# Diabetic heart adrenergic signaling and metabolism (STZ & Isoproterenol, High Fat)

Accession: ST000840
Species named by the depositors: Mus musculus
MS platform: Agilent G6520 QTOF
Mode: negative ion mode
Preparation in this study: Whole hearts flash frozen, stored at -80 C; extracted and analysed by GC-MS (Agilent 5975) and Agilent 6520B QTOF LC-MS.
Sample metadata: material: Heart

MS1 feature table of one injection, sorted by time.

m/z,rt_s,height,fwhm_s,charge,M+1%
396.845,1915,7.2e2,10,-,-
256.222,1915,6.7e2,7,-,-
196.892,1916,1.2e3,93,-,-
274.036,1916,8.3e2,14,-,-
422.212,1918,7.5e2,7,-,-
314.887,1919,8.8e2,94,-,-
280.886,1919,6.9e2,9,-,-
212.066,1920,9.9e2,34,-,-
227.184,1920,8.4e2,21,-,-
487.257,1920,7.1e2,24,-,-
284.251,1920,6.7e2,58,-,-
407.138,1921,8.8e2,92,-,-
327.012,1922,1.3e3,32,-,-
380.956,1922,9.8e2,57,-,-
256.219,1922,6.9e2,10,-,-
195.896,1923,9.3e2,11,-,-
515.259,1923,8.1e2,5,-,-
325.164,1923,7.2e2,24,-,-
253.005,1924,6.9e2,33,-,-
430.952,1925,9.1e2,30,-,-
327.008,1926,9.7e2,18,-,-
209.054,1926,8.5e2,22,-,-
637.178,1927,1.0e3,48,-,-
291.080,1927,8.6e2,15,-,-
318.863,1927,8.1e2,30,-,-
444.111,1929,8.0e2,43,-,-
274.037,1931,1.1e3,69,-,-
168.982,1931,6.9e2,22,-,-
162.827,1933,7.3e2,17,-,-
334.126,1933,7.2e2,13,-,-
330.958,1934,1.2e3,23,-,-
230.903,1935,9.1e2,67,-,-
209.057,1935,6.7e2,9,-,-
292.875,1936,8.7e2,55,-,-
273.865,1936,6.9e2,37,-,-
280.886,1938,7.5e2,26,-,-
192.056,1939,7.2e2,12,-,-
260.904,1940,9.8e2,58,-,-
433.270,1940,7.6e2,31,-,-
636.184,1941,1.0e3,138,-,-
272.089,1941,7.1e2,35,-,-
280.968,1942,8.7e2,109,-,-
176.969,1943,7.1e2,6,-,-
276.915,1943,7.0e2,15,-,-
227.188,1944,8.2e2,53,-,-
302.908,1944,6.7e2,10,-,-
193.042,1945,1.0e3,94,-,-
290.044,1945,9.2e2,11,-,-
389.290,1947,9.2e2,10,-,-
260.907,1947,6.8e2,8,-,-
326.018,1947,6.7e2,4,-,-
202.040,1948,1.0e3,32,-,-
234.987,1948,7.8e2,5,-,-
1009.962,1948,6.9e2,181,-,-
214.901,1949,9.5e2,95,-,-
192.058,1949,7.3e2,18,-,-
487.260,1952,7.3e2,18,-,-
212.069,1953,8.9e2,51,-,-
432.239,1954,8.2e2,32,-,-
209.057,1955,9.9e2,21,-,-
230.973,1955,9.7e2,47,-,-
519.089,1956,8.2e2,41,-,-
339.017,1956,7.5e2,38,-,-
234.908,1957,1.2e3,68,-,-
248.035,1960,7.6e2,6,-,-
711.909,1961,8.8e2,249,-,-
600.210,1961,8.6e2,29,-,-
274.866,1962,7.3e2,64,-,-
253.006,1962,7.1e2,40,-,-
261.110,1962,6.9e2,30,-,-
318.131,1962,6.9e2,29,-,-
196.892,1963,1.1e3,16,-,-
290.045,1963,8.2e2,16,-,-
339.012,1964,7.2e2,11,-,-
380.955,1965,8.0e2,9,-,-
330.955,1965,7.5e2,5,-,-
407.252,1966,7.6e2,43,-,-
487.262,1966,7.4e2,15,-,-
422.208,1968,1.0e3,50,-,-
345.076,1968,9.0e2,12,-,-
176.968,1968,6.8e2,23,-,-
316.864,1969,1.1e3,26,-,-
265.132,1969,1.0e3,52,-,-
176.972,1969,7.3e2,19,-,-
132.859,1971,1.1e3,113,-,-
141.005,1971,8.4e2,37,-,-
407.135,1971,8.2e2,35,-,-
230.975,1972,6.8e2,11,-,-
345.070,1973,1.1e3,58,-,-
120.026,1973,7.5e2,8,-,-
314.889,1973,7.1e2,55,-,-
937.966,1974,1.0e3,15,-,-
465.112,1975,1.3e3,11,-,-
265.013,1975,7.9e2,28,-,-
195.895,1976,1.2e3,47,-,-
389.289,1976,1.1e3,29,-,-
230.971,1977,8.9e2,11,-,-
195.015,1979,7.4e2,19,-,-
693.944,1979,7.4e2,8,-,-
444.115,1980,7.9e2,10,-,-
138.932,1980,7.2e2,36,-,-
180.980,1982,7.6e2,69,-,-
141.007,1982,7.5e2,9,-,-
327.012,1984,1.1e3,46,-,-
433.275,1984,8.1e2,12,-,-
274.036,1985,1.0e3,20,-,-
600.210,1987,7.8e2,16,-,-
422.211,1988,9.2e2,26,-,-
259.906,1989,9.4e2,7,-,-
330.960,1989,8.8e2,17,-,-
316.869,1989,8.6e2,10,-,-
430.955,1989,8.5e2,23,-,-
256.221,1989,7.0e2,39,-,-
290.046,1990,8.2e2,25,-,-
234.985,1990,8.1e2,20,-,-
176.885,1991,1.2e3,7,-,-
407.139,1992,7.8e2,51,-,-
265.130,1993,7.3e2,7,-,-
314.887,1995,9.3e2,44,-,-
358.860,1996,7.4e2,13,-,-
152.930,1997,9.4e2,12,-,-
230.972,1998,7.2e2,11,-,-
465.115,1999,1.2e3,13,-,-
212.067,2001,9.0e2,30,-,-
209.055,2001,8.8e2,51,-,-
433.273,2001,6.7e2,15,-,-
120.028,2002,8.8e2,39,-,-
234.984,2003,8.6e2,58,-,-
276.915,2004,9.0e2,15,-,-
430.957,2004,7.5e2,23,-,-
1009.962,2004,6.7e2,54,-,-
234.910,2005,1.1e3,21,-,-
361.172,2006,8.9e2,33,-,-
318.864,2009,8.2e2,93,-,-
260.903,2010,7.1e2,22,-,-
197.795,2013,8.6e2,139,-,-
176.971,2013,8.1e2,34,-,-
188.927,2014,9.9e2,145,-,-
290.043,2014,7.4e2,7,-,-
265.134,2015,9.1e2,13,-,-
380.960,2015,6.8e2,11,-,-
212.069,2016,9.1e2,49,-,-
466.112,2016,7.1e2,7,-,-
230.973,2016,7.0e2,25,-,-
202.041,2017,8.9e2,41,-,-
272.088,2017,7.8e2,22,-,-
195.020,2017,7.1e2,10,-,-
180.979,2018,8.4e2,28,-,-
135.885,2018,7.6e2,21,-,-
347.074,2019,7.0e2,8,-,-
389.284,2021,8.8e2,12,-,-
444.114,2021,7.1e2,19,-,-
198.939,2022,1.2e3,8,-,-
193.045,2023,1.0e3,13,-,-
234.908,2023,9.8e2,33,-,-
192.057,2023,7.9e2,24,-,-
212.067,2026,9.8e2,13,-,-
177.028,2028,1.2e3,14,-,-
198.943,2028,1.1e3,52,-,-
327.011,2028,1.1e3,94,-,-
176.884,2029,1.1e3,13,-,-
120.027,2029,7.6e2,25,-,-
138.931,2029,7.0e2,32,-,-
290.044,2033,9.2e2,20,-,-
326.013,2033,7.2e2,12,-,-
260.902,2033,6.9e2,7,-,-
430.950,2033,6.8e2,15,-,-
345.069,2034,1.1e3,40,-,-
389.289,2035,1.2e3,51,1,31
193.042,2035,1.1e3,83,-,-
259.906,2035,9.9e2,63,-,-
380.955,2035,8.3e2,89,-,-
280.970,2035,8.2e2,15,-,-
192.054,2035,7.1e2,13,-,-
262.989,2036,9.0e2,8,-,-
280.966,2036,8.9e2,18,-,-
423.209,2036,7.3e2,9,-,-
444.111,2037,8.2e2,31,-,-
227.185,2038,8.0e2,9,-,-
230.971,2039,6.9e2,21,-,-
249.024,2040,1.3e3,13,-,-
262.993,2040,1.2e3,20,-,-
174.945,2040,1.1e3,19,-,-
220.052,2041,7.0e2,41,-,-
519.084,2042,7.3e2,27,-,-
965.959,2042,6.9e2,240,-,-
156.941,2043,8.4e2,14,-,-
430.952,2043,7.4e2,5,-,-
339.016,2043,7.2e2,29,-,-
152.928,2043,6.8e2,70,-,-
171.126,2044,7.7e2,38,-,-
345.075,2045,1.0e3,23,-,-
330.957,2045,9.4e2,71,-,-
265.134,2045,9.1e2,26,-,-
261.043,2045,7.9e2,29,-,-
174.942,2049,7.8e2,9,-,-
291.082,2052,8.7e2,29,-,-
176.971,2053,7.6e2,37,-,-
212.068,2054,8.1e2,14,-,-
407.136,2054,8.0e2,31,-,-
